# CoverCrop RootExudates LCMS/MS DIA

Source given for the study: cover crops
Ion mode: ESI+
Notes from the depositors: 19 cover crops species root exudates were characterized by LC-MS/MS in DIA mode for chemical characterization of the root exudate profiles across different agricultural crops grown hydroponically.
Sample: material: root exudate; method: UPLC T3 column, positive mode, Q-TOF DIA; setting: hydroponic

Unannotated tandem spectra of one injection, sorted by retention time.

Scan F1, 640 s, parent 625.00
98.9618 (67), 201.0469 (71), 279.0934 (73), 311.2549 (56), 355.2820 (79), 443.3341 (83), 487.3598 (83), 494.4561 (71), 531.3868 (89), 533.3474 (68), 555.3598 (59), 575.4128 (99), 577.3739 (59), 619.4382 (100)

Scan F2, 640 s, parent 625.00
98.9622 (71), 201.0473 (78), 279.0942 (77), 355.2826 (100), 443.3344 (80), 487.3598 (89), 511.3342 (69), 531.3863 (86), 533.3477 (78), 555.3597 (63), 575.2834 (59), 575.4134 (90), 577.3727 (61), 619.4396 (93)

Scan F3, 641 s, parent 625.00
98.9621 (65), 201.0463 (62), 279.0944 (64), 355.2826 (100), 443.3354 (59), 487.3612 (67), 511.3348 (55), 531.3870 (64), 533.3467 (64), 555.3593 (54), 575.2832 (68), 575.4129 (74), 577.3741 (47), 619.4401 (68)

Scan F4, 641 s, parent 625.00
98.9616 (53), 201.0466 (47), 279.0943 (55), 355.2825 (100), 441.2650 (59), 443.3347 (40), 487.3597 (49), 511.3330 (48), 531.3859 (46), 533.3480 (47), 575.2849 (64), 575.4124 (48), 577.3751 (40), 619.4395 (46)

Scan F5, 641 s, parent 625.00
98.9619 (45), 201.0465 (43), 279.0939 (46), 355.2821 (100), 441.2654 (67), 480.4410 (64), 487.3612 (40), 511.3333 (43), 531.3863 (40), 533.3486 (39), 555.3599 (35), 575.2836 (65), 575.4123 (43), 619.4379 (39)

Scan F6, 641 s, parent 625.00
98.9617 (22), 201.0467 (28), 279.0934 (26), 355.2826 (63), 399.3082 (21), 441.2652 (45), 467.3041 (21), 480.4417 (100), 481.4449 (30), 511.3338 (24), 533.3469 (21), 575.2835 (41), 575.4120 (21), 619.4385 (21)

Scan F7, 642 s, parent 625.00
98.9618 (13), 201.0468 (14), 279.0941 (13), 355.2822 (35), 399.3074 (11), 441.2644 (22), 467.3046 (13), 480.4414 (100), 481.4447 (31), 511.3339 (11), 533.3478 (10), 575.2841 (28), 575.4110 (11), 619.4402 (10)

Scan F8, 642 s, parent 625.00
98.9617 (8), 128.0705 (8), 201.0464 (9), 279.0945 (10), 355.2818 (24), 398.3636 (7), 399.3077 (8), 441.2649 (12), 467.3044 (11), 473.3449 (7), 480.4415 (100), 481.4448 (29), 533.3479 (7), 575.2836 (18)

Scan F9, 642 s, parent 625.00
98.9618 (8), 128.0701 (8), 201.0466 (7), 279.0944 (8), 355.2825 (21), 398.3639 (8), 399.3089 (9), 441.2641 (7), 467.3046 (10), 473.3436 (7), 480.4409 (100), 481.4448 (31), 489.3203 (6), 575.2836 (19)

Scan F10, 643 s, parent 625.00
98.9617 (8), 128.0702 (7), 201.0470 (9), 279.0936 (11), 355.2819 (23), 398.3636 (8), 399.3084 (11), 467.3054 (13), 473.3447 (7), 480.4414 (100), 481.4450 (31), 489.3200 (7), 511.3333 (7), 575.2840 (23)

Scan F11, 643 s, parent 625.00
98.9618 (11), 201.0471 (12), 279.0938 (11), 355.2821 (29), 374.3037 (11), 399.3085 (16), 467.3057 (15), 473.3439 (11), 480.4413 (100), 481.4448 (31), 489.3205 (10), 511.3312 (8), 575.2841 (33), 576.2874 (8)

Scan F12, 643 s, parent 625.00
98.9618 (17), 201.0463 (16), 279.0942 (18), 355.2820 (40), 374.3022 (16), 399.3083 (26), 443.3336 (13), 467.3067 (28), 467.8100 (12), 473.3438 (15), 480.4413 (100), 481.4447 (28), 489.3212 (17), 575.2838 (50)

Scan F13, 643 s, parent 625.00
98.9615 (28), 201.0467 (29), 279.0936 (29), 355.2819 (70), 374.3022 (28), 399.3083 (49), 443.3344 (27), 467.3070 (52), 467.8097 (23), 473.3446 (29), 480.4417 (100), 481.4453 (29), 489.3218 (29), 575.2845 (88)

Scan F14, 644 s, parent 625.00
98.9616 (32), 201.0473 (33), 256.2640 (34), 279.0943 (35), 355.2831 (85), 374.3038 (30), 399.3083 (55), 443.3339 (33), 467.3076 (64), 467.8093 (29), 473.3432 (31), 480.4417 (61), 489.3207 (36), 575.2842 (100)

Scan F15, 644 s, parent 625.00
98.9619 (35), 201.0467 (35), 256.2643 (54), 279.0940 (36), 355.2820 (82), 374.3035 (31), 399.3083 (65), 443.3332 (39), 467.3081 (80), 467.8104 (33), 473.3432 (30), 480.4412 (37), 489.3210 (39), 575.2839 (100)

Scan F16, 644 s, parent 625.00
98.9620 (40), 201.0468 (41), 256.2643 (73), 279.0943 (43), 355.2827 (81), 374.3036 (40), 399.3080 (66), 443.3342 (45), 467.3071 (90), 467.8098 (43), 473.3441 (30), 489.3202 (48), 508.4726 (32), 575.2839 (100)

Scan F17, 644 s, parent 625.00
98.9617 (36), 201.0468 (32), 256.2639 (69), 279.0940 (37), 355.2827 (68), 374.3032 (50), 399.3083 (59), 443.3348 (44), 467.3078 (100), 467.8099 (46), 473.3438 (30), 489.3206 (48), 508.4723 (37), 575.2843 (93)

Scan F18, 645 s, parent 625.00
98.9619 (34), 201.0470 (36), 256.2641 (56), 279.0938 (36), 355.2827 (52), 374.3034 (62), 399.3081 (51), 443.3340 (40), 467.3076 (100), 467.8105 (44), 489.3208 (48), 508.4734 (35), 562.3682 (27), 575.2842 (78)

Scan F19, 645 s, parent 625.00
98.9618 (29), 201.0467 (30), 256.2641 (38), 279.0939 (31), 355.2827 (39), 374.3036 (72), 399.3091 (45), 443.3345 (36), 467.3075 (100), 467.8099 (47), 473.3434 (22), 487.3611 (26), 489.3201 (46), 575.2834 (61)

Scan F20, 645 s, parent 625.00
98.9617 (28), 201.0467 (26), 256.2641 (24), 279.0944 (30), 355.2821 (29), 374.3034 (71), 399.3083 (40), 443.3351 (34), 467.3078 (100), 467.8101 (50), 487.3612 (26), 489.3200 (41), 562.3677 (23), 575.2838 (47)

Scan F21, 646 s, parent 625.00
98.9617 (25), 201.0464 (24), 279.0940 (31), 355.2824 (21), 374.3028 (67), 399.3076 (31), 443.3344 (29), 467.3073 (100), 467.8091 (45), 473.3395 (20), 487.3612 (24), 489.3195 (32), 562.3674 (19), 575.2842 (40)

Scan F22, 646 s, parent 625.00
98.9616 (24), 201.0469 (24), 279.0941 (27), 355.2820 (17), 374.3035 (61), 399.3089 (30), 443.3336 (27), 467.3080 (100), 467.8105 (46), 473.3362 (23), 487.3605 (22), 489.3200 (23), 562.3687 (18), 575.2842 (28)

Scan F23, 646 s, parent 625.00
98.9620 (22), 201.0466 (25), 279.0940 (25), 374.3028 (59), 399.3085 (22), 443.3345 (24), 467.3078 (100), 467.8091 (46), 473.3311 (24), 487.3599 (20), 489.3201 (21), 531.3859 (16), 562.3683 (18), 575.2841 (21)

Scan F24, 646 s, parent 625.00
98.9616 (23), 201.0466 (30), 279.0939 (33), 374.3026 (59), 399.3087 (20), 443.3345 (26), 467.3066 (100), 467.8101 (49), 468.3102 (15), 473.3276 (25), 487.3611 (21), 489.3200 (17), 531.3870 (15), 562.3669 (19)

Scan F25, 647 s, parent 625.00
98.9616 (21), 201.0472 (25), 279.0936 (24), 374.3028 (50), 399.3076 (16), 443.3339 (22), 467.3070 (100), 467.8097 (45), 468.3103 (16), 473.3271 (30), 487.3604 (19), 489.3214 (17), 531.3870 (15), 562.3677 (16)

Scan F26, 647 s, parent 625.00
98.9620 (20), 201.0467 (21), 279.0944 (23), 355.2829 (15), 374.3034 (36), 429.2627 (16), 443.3343 (21), 467.3080 (100), 467.8102 (46), 468.3106 (17), 473.3280 (31), 487.3606 (16), 531.3874 (15), 562.3690 (15)

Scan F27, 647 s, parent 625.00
98.9618 (21), 201.0465 (23), 279.0940 (23), 355.2818 (14), 374.3031 (26), 429.2615 (22), 443.3355 (17), 467.3075 (100), 467.8097 (45), 468.3104 (16), 473.3270 (30), 487.3603 (15), 531.3884 (14), 562.3683 (16)

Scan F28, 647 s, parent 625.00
98.9619 (20), 201.0467 (20), 279.0940 (22), 355.2833 (16), 374.3029 (14), 429.2618 (26), 443.3339 (14), 467.3075 (100), 467.8097 (42), 468.3124 (15), 473.3281 (28), 487.3611 (13), 562.3679 (14), 619.3107 (13)

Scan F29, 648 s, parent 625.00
98.9617 (23), 100.0759 (13), 201.0467 (23), 279.0937 (22), 355.2814 (16), 429.2614 (28), 443.3342 (12), 467.3066 (100), 467.8088 (47), 468.3092 (16), 473.3267 (22), 487.3597 (15), 562.3669 (15), 619.3109 (18)

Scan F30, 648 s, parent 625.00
98.9620 (19), 100.0763 (13), 201.0466 (22), 256.2632 (18), 279.0934 (22), 355.2822 (18), 429.2615 (27), 467.3074 (100), 467.8097 (42), 468.3094 (14), 473.3292 (22), 487.3613 (11), 562.3675 (15), 619.3104 (22)

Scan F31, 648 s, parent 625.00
98.9618 (19), 201.0464 (23), 256.2636 (51), 279.0941 (25), 355.2833 (16), 385.1776 (14), 429.2631 (23), 467.3073 (100), 467.8097 (46), 468.3100 (14), 473.3302 (16), 487.3609 (12), 562.3678 (14), 619.3106 (31)

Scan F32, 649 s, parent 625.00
98.9619 (20), 100.0764 (12), 201.0469 (21), 256.2638 (100), 257.2670 (18), 279.0934 (22), 355.2822 (15), 385.1792 (16), 429.2616 (13), 467.3065 (92), 467.8105 (40), 468.3099 (13), 562.3690 (14), 619.3105 (37)

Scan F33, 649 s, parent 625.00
98.9615 (10), 201.0465 (11), 256.2635 (100), 257.2670 (18), 279.0932 (11), 355.2813 (6), 385.1781 (9), 467.3060 (43), 467.8097 (19), 468.3102 (7), 494.4560 (17), 562.3671 (6), 619.3090 (22), 620.3124 (6)

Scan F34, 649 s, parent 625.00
98.9615 (6), 201.0471 (6), 256.2638 (100), 257.2671 (18), 279.0936 (6), 353.1727 (5), 368.4253 (6), 385.1790 (7), 467.3067 (23), 467.8102 (11), 494.4566 (21), 495.4611 (6), 619.3101 (16)

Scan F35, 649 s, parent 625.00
98.9616 (4), 102.0914 (4), 201.0472 (5), 256.2637 (100), 257.2672 (18), 279.0938 (5), 353.1729 (5), 368.4250 (14), 385.1783 (7), 467.3073 (15), 467.8101 (6), 494.4569 (22), 495.4598 (7), 619.3099 (14)

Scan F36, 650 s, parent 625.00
88.0761 (4), 201.0462 (4), 256.2636 (100), 257.2672 (18), 279.0938 (5), 353.1726 (5), 368.4249 (31), 369.4282 (8), 385.1777 (7), 467.3073 (13), 467.8088 (5), 494.4565 (21), 495.4596 (7), 619.3089 (13)

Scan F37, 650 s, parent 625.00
88.0759 (4), 102.0916 (4), 256.2636 (100), 257.2668 (18), 279.0930 (4), 353.1725 (4), 368.4250 (59), 369.4286 (16), 385.1785 (8), 467.3073 (11), 467.8098 (5), 494.4563 (20), 495.4592 (6), 619.3092 (15)

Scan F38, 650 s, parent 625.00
201.0468 (5), 256.2634 (95), 257.2668 (17), 279.0927 (5), 368.4247 (100), 369.4281 (26), 385.1780 (11), 467.3072 (12), 467.8091 (5), 473.3256 (7), 494.4568 (17), 495.4600 (5), 619.3094 (19), 620.3123 (5)

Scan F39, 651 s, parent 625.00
256.2634 (54), 257.2668 (9), 279.0933 (4), 355.2825 (4), 368.4248 (100), 369.4283 (26), 385.1783 (10), 467.3062 (8), 473.3253 (8), 494.4562 (9), 619.3089 (17), 620.3125 (5)

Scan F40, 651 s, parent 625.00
256.2639 (32), 257.2676 (6), 355.2820 (5), 368.4253 (100), 369.4290 (27), 385.1785 (10), 467.3078 (7), 473.3252 (9), 494.4571 (5), 619.3102 (18), 620.3138 (4)

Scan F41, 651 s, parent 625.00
256.2637 (18), 279.0935 (4), 355.2816 (7), 368.4251 (100), 369.4285 (26), 385.1782 (12), 467.3073 (6), 473.3247 (10), 494.4567 (4), 619.3098 (18), 620.3129 (5)

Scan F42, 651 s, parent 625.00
256.2640 (10), 279.0943 (4), 355.2820 (10), 368.4251 (100), 369.4287 (26), 385.1780 (14), 467.3072 (6), 473.3256 (10), 619.3098 (22), 620.3128 (6)

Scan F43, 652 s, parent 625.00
105.0702 (4), 201.0465 (5), 256.2644 (5), 279.0938 (5), 355.2821 (14), 368.4250 (100), 369.4287 (26), 385.1781 (19), 467.3063 (7), 473.3257 (9), 494.4564 (5), 619.3096 (28), 620.3130 (7), 622.3367 (5)

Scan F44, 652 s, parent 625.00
105.0704 (7), 201.0464 (6), 279.0941 (6), 355.2823 (18), 368.4253 (100), 369.4286 (25), 385.1781 (24), 399.3079 (8), 467.3068 (7), 473.3260 (7), 494.4568 (8), 619.3099 (32), 620.3133 (9), 622.3375 (8)

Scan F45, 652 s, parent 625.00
105.0703 (9), 279.0942 (7), 355.2822 (21), 368.4251 (100), 369.4290 (26), 385.1785 (30), 399.3081 (16), 467.3069 (8), 494.4569 (10), 600.3256 (8), 619.3099 (36), 620.3133 (10), 622.3369 (10), 622.8409 (7)

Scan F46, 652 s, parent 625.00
105.0699 (11), 201.0466 (9), 279.0934 (9), 355.2815 (26), 368.4248 (100), 369.4283 (26), 385.1778 (38), 399.3074 (29), 443.3300 (9), 494.4563 (13), 600.3254 (11), 619.3089 (46), 620.3127 (12), 622.3376 (13)

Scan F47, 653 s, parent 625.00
105.0702 (14), 279.0936 (11), 355.2820 (29), 368.4252 (100), 369.4283 (26), 385.1783 (48), 399.3083 (49), 443.3308 (18), 494.4580 (15), 578.3123 (11), 600.3245 (14), 619.3098 (51), 620.3140 (13), 622.3382 (14)

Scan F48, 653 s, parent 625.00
105.0698 (17), 355.2825 (34), 368.4254 (100), 369.4289 (26), 385.1785 (59), 399.3085 (71), 400.3121 (15), 443.3329 (34), 494.4571 (17), 578.3139 (16), 600.3260 (15), 619.3105 (53), 620.3130 (14), 622.3383 (14)

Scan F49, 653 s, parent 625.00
105.0704 (20), 200.2012 (27), 201.0466 (16), 279.0943 (17), 355.2822 (34), 368.4252 (100), 369.4284 (23), 385.1785 (68), 399.3084 (94), 400.3112 (19), 443.3331 (58), 578.3123 (17), 619.3097 (55), 622.3372 (15)

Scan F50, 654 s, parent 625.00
105.0702 (20), 200.2015 (47), 282.2796 (20), 355.2820 (35), 368.4249 (90), 369.4290 (24), 385.1782 (73), 399.3079 (100), 400.3114 (22), 443.3341 (86), 444.3369 (20), 487.3602 (24), 619.3098 (49), 622.3376 (16)

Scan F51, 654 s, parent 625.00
105.0702 (18), 200.2010 (51), 282.2798 (24), 355.2815 (33), 368.4247 (73), 369.4279 (18), 385.1780 (66), 399.3078 (93), 400.3118 (19), 443.3337 (100), 444.3374 (23), 487.3594 (34), 619.3090 (36), 622.3373 (17)

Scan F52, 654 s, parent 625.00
98.9620 (20), 105.0705 (22), 200.2013 (49), 282.2799 (23), 355.2832 (30), 368.4265 (59), 385.1795 (53), 399.3096 (75), 443.3353 (100), 444.3386 (22), 487.3620 (41), 531.3879 (16), 619.3125 (20), 622.3400 (16)

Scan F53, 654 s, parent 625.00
200.2012 (39), 282.2793 (17), 355.2816 (28), 368.4247 (43), 385.1783 (52), 399.3082 (62), 443.3341 (100), 444.3375 (23), 487.3600 (54), 531.3861 (24), 575.4122 (15), 619.3102 (16), 619.4377 (14), 622.3389 (15)

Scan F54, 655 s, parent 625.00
200.2012 (28), 282.2794 (14), 355.2819 (27), 368.4253 (41), 385.1781 (48), 399.3080 (58), 443.3340 (100), 444.3370 (23), 487.3603 (60), 488.3633 (16), 531.3865 (32), 575.4127 (20), 600.3257 (14), 619.4377 (16)

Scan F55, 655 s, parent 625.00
133.0862 (14), 200.2014 (18), 279.0943 (13), 355.2819 (26), 368.4251 (36), 385.1785 (52), 399.3078 (60), 443.3343 (100), 444.3370 (22), 487.3605 (71), 488.3642 (17), 531.3865 (42), 575.4131 (28), 619.4383 (22)

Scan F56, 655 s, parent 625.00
133.0858 (16), 279.0945 (15), 355.2823 (28), 368.4249 (35), 385.1783 (49), 399.3085 (64), 400.3116 (14), 443.3345 (100), 444.3379 (22), 487.3602 (76), 488.3637 (18), 531.3870 (52), 575.4127 (37), 619.4384 (28)

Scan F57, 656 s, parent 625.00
133.0864 (17), 355.2820 (27), 368.4245 (32), 385.1781 (55), 399.3079 (78), 400.3114 (16), 443.3340 (100), 444.3376 (23), 485.1122 (20), 487.3598 (82), 488.3636 (20), 531.3864 (59), 575.4124 (45), 619.4379 (36)

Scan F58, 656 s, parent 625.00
133.0868 (19), 355.2826 (25), 368.4251 (30), 385.1789 (51), 399.3083 (85), 400.3116 (17), 443.3344 (100), 444.3370 (22), 485.1129 (42), 487.3607 (82), 488.3649 (19), 531.3869 (58), 575.4131 (46), 619.4393 (36)

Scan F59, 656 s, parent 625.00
355.2825 (22), 368.4252 (27), 385.1788 (49), 399.3086 (86), 443.3342 (100), 444.3375 (24), 485.1127 (73), 486.1141 (29), 487.1115 (20), 487.3604 (72), 494.4568 (21), 531.3867 (54), 575.4125 (44), 619.4390 (35)

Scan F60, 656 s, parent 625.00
355.2825 (17), 368.4257 (22), 385.1784 (39), 399.3083 (73), 443.3342 (99), 444.3384 (24), 485.1128 (100), 486.1134 (40), 487.1107 (28), 487.3604 (60), 494.4566 (17), 531.3866 (45), 575.4127 (35), 619.4391 (27)

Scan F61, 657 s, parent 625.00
281.0514 (13), 341.0179 (13), 368.4251 (15), 385.1777 (28), 399.3080 (53), 443.3339 (79), 444.3374 (19), 485.1120 (100), 486.1129 (41), 487.1112 (29), 487.3593 (48), 531.3862 (33), 575.4124 (24), 619.4382 (18)

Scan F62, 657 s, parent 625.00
281.0517 (12), 341.0178 (14), 368.4254 (11), 385.1782 (22), 399.3082 (39), 443.3336 (68), 444.3375 (16), 485.1125 (100), 486.1135 (41), 487.1108 (28), 487.3600 (42), 531.3868 (26), 575.4128 (19), 619.4391 (15)

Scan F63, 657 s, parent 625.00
207.0330 (12), 281.0515 (13), 341.0178 (14), 385.1777 (20), 399.3080 (33), 443.3335 (65), 444.3371 (15), 485.1122 (100), 486.1130 (42), 487.1114 (28), 487.3601 (45), 531.3862 (25), 575.4131 (19), 619.4380 (13)

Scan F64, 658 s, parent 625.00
207.0322 (11), 281.0508 (12), 341.0178 (13), 385.1776 (19), 399.3079 (29), 443.3323 (62), 444.3359 (15), 485.1120 (100), 486.1130 (41), 487.1107 (28), 487.3595 (43), 531.3855 (27), 575.4115 (18), 619.4381 (14)

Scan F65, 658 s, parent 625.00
281.0512 (13), 341.0179 (13), 385.1781 (21), 399.3078 (26), 443.3322 (66), 444.3362 (16), 485.1123 (100), 486.1132 (41), 487.1110 (28), 487.3598 (47), 508.4724 (14), 531.3860 (31), 575.4120 (22), 619.4385 (17)

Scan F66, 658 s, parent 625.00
281.0508 (12), 341.0183 (13), 385.1781 (22), 399.3081 (25), 443.3315 (67), 444.3356 (16), 485.1122 (100), 486.1130 (41), 487.1105 (27), 487.3596 (53), 508.4724 (18), 531.3857 (35), 575.4124 (26), 619.4389 (20)

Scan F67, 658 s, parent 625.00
341.0180 (12), 385.1780 (26), 399.3079 (25), 443.3322 (73), 444.3354 (17), 485.1128 (100), 486.1134 (40), 487.1113 (27), 487.3604 (57), 488.3641 (15), 508.4718 (19), 531.3870 (42), 575.4125 (31), 619.4394 (23)

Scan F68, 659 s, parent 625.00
279.0944 (14), 385.1783 (33), 399.3080 (28), 443.3322 (82), 444.3355 (19), 485.1125 (100), 486.1129 (40), 487.1110 (28), 487.3599 (67), 488.3632 (15), 508.4720 (18), 531.3867 (50), 575.4124 (38), 619.4376 (27)

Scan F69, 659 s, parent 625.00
201.0466 (20), 385.1782 (50), 399.3081 (34), 443.3324 (98), 444.3347 (22), 485.1125 (100), 486.1133 (42), 487.1104 (29), 487.3602 (87), 488.3636 (22), 508.4720 (22), 531.3864 (68), 575.4121 (50), 619.4388 (38)

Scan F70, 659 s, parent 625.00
201.0463 (24), 279.0945 (25), 385.1780 (59), 399.3084 (40), 443.3329 (100), 444.3371 (23), 485.1123 (84), 486.1130 (34), 487.1112 (22), 487.3600 (100), 488.3630 (22), 531.3859 (74), 575.4125 (57), 619.4385 (43)

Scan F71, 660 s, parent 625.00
98.9620 (24), 201.0467 (27), 279.0935 (31), 385.1787 (70), 399.3084 (45), 443.3336 (100), 485.1131 (62), 486.1132 (23), 487.3603 (98), 531.3871 (77), 562.3688 (23), 567.3508 (30), 575.4130 (61), 619.4387 (44)

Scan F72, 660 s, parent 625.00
98.9619 (26), 201.0468 (36), 279.0936 (36), 385.1780 (81), 399.3088 (53), 443.3341 (100), 480.3303 (29), 485.1127 (36), 487.3601 (97), 531.3867 (81), 562.3693 (31), 567.3493 (44), 575.4125 (61), 619.4383 (45)

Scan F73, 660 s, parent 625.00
98.9615 (30), 201.0469 (40), 279.0930 (44), 355.2816 (41), 385.1779 (100), 399.3082 (58), 443.3341 (100), 480.3295 (46), 487.3599 (88), 531.3868 (74), 562.3694 (34), 567.3491 (63), 575.4118 (55), 619.4377 (40)

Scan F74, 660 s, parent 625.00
201.0469 (43), 279.0940 (49), 355.2819 (64), 385.1779 (100), 399.3083 (61), 443.3335 (98), 480.3294 (54), 487.3608 (88), 531.3865 (65), 562.3680 (41), 567.3497 (77), 575.4120 (50), 584.3798 (35), 619.4384 (42)

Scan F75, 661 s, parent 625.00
98.9619 (33), 201.0471 (45), 279.0936 (47), 355.2821 (77), 385.1785 (100), 399.3083 (58), 443.3344 (90), 480.3302 (51), 487.3602 (74), 531.3869 (56), 562.3689 (40), 567.3511 (74), 575.4131 (43), 584.3802 (32)

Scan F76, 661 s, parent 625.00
98.9619 (32), 201.0465 (44), 279.0939 (44), 355.2813 (92), 385.1779 (100), 399.3076 (58), 443.3338 (92), 480.3295 (41), 487.3600 (71), 531.3871 (51), 562.3683 (39), 567.3495 (66), 575.4121 (34), 584.3799 (34)

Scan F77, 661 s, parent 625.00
98.9618 (31), 201.0467 (39), 279.0939 (39), 355.2817 (100), 385.1783 (90), 399.3081 (62), 427.2452 (30), 443.3342 (83), 487.3596 (60), 531.3857 (43), 540.3539 (32), 562.3680 (37), 567.3492 (47), 575.4130 (31)

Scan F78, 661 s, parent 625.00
98.9619 (30), 201.0463 (39), 279.0938 (43), 355.2815 (100), 385.1782 (94), 399.3080 (78), 427.2455 (54), 443.3335 (82), 487.3598 (62), 531.3869 (42), 540.3552 (37), 562.3677 (38), 567.3513 (34), 584.3800 (32)

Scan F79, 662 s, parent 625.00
98.9621 (33), 201.0467 (38), 279.0944 (42), 355.2823 (97), 385.1790 (90), 399.3083 (100), 427.2454 (80), 443.3339 (84), 487.3604 (64), 531.3865 (39), 540.3542 (36), 562.3685 (37), 575.4136 (28), 584.3802 (25)

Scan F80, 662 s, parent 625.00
98.9617 (25), 201.0468 (33), 266.9996 (20), 279.0943 (36), 355.2820 (57), 385.1781 (66), 399.3080 (100), 427.2453 (73), 443.3342 (69), 487.3608 (47), 531.3873 (31), 540.3551 (31), 562.3687 (25), 575.4128 (21)

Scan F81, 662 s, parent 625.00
98.9616 (18), 201.0471 (24), 256.2637 (27), 279.0937 (27), 355.2821 (37), 385.1781 (51), 399.3078 (100), 400.3112 (18), 427.2455 (75), 443.3334 (67), 487.3596 (37), 531.3851 (23), 540.3546 (22), 562.3682 (22)

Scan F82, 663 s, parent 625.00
201.0467 (22), 256.2642 (43), 279.0938 (23), 355.2832 (29), 385.1787 (48), 399.3083 (100), 400.3120 (22), 427.2458 (62), 443.3341 (77), 444.3378 (17), 487.3603 (40), 531.3859 (19), 540.3552 (21), 562.3694 (18)

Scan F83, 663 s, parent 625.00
98.9617 (16), 201.0465 (20), 256.2642 (60), 279.0936 (21), 355.2816 (21), 385.1787 (43), 399.3083 (100), 400.3127 (23), 427.2452 (47), 443.3339 (88), 444.3369 (18), 487.3602 (41), 531.3858 (22), 540.3547 (19)

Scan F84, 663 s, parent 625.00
201.0463 (18), 256.2639 (77), 279.0938 (22), 355.2818 (20), 385.1790 (41), 399.3081 (89), 400.3119 (20), 427.2457 (32), 443.3334 (100), 444.3368 (22), 487.3610 (52), 531.3866 (28), 540.3552 (18), 575.4133 (20)

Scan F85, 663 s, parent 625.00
201.0467 (17), 256.2640 (72), 279.0936 (17), 385.1785 (35), 399.3085 (66), 427.2452 (19), 443.3335 (100), 444.3380 (23), 487.3605 (56), 488.3646 (14), 531.3870 (31), 540.3544 (14), 575.4137 (25), 619.4391 (16)

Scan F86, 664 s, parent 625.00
201.0468 (16), 256.2640 (67), 257.2683 (13), 279.0940 (18), 385.1787 (32), 399.3088 (52), 443.3341 (100), 444.3376 (22), 487.3609 (65), 488.3644 (16), 518.3441 (13), 531.3871 (37), 575.4139 (30), 619.4393 (22)

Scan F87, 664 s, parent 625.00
201.0468 (17), 256.2642 (68), 279.0934 (19), 385.1782 (36), 399.3082 (42), 443.3329 (100), 444.3373 (24), 487.3602 (82), 488.3635 (20), 494.4612 (16), 531.3864 (53), 575.4122 (41), 591.3867 (16), 619.4383 (32)

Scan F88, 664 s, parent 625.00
201.0463 (20), 256.2639 (54), 279.0935 (22), 385.1786 (40), 399.3083 (38), 443.3337 (100), 444.3369 (23), 487.3605 (96), 488.3640 (24), 494.4602 (19), 531.3868 (69), 532.3903 (18), 575.4129 (54), 619.4389 (41)

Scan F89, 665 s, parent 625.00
201.0465 (23), 256.2645 (39), 279.0945 (22), 385.1786 (44), 399.3080 (34), 443.3340 (92), 487.3610 (100), 488.3644 (24), 494.4599 (23), 496.3293 (22), 531.3863 (75), 575.4138 (64), 576.4161 (21), 619.4393 (50)

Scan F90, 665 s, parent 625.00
201.0472 (29), 256.2641 (29), 279.0938 (27), 385.1789 (51), 399.3093 (40), 443.3343 (88), 487.3604 (100), 488.3636 (25), 494.4590 (25), 496.3288 (32), 518.3425 (25), 531.3877 (91), 575.4130 (74), 619.4389 (57)

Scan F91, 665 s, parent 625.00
201.0463 (32), 279.0933 (37), 385.1784 (60), 399.3096 (42), 443.3342 (81), 487.3607 (100), 494.4614 (27), 496.3290 (48), 518.3420 (34), 531.3862 (89), 532.3903 (25), 575.4127 (79), 591.3876 (29), 619.4387 (62)
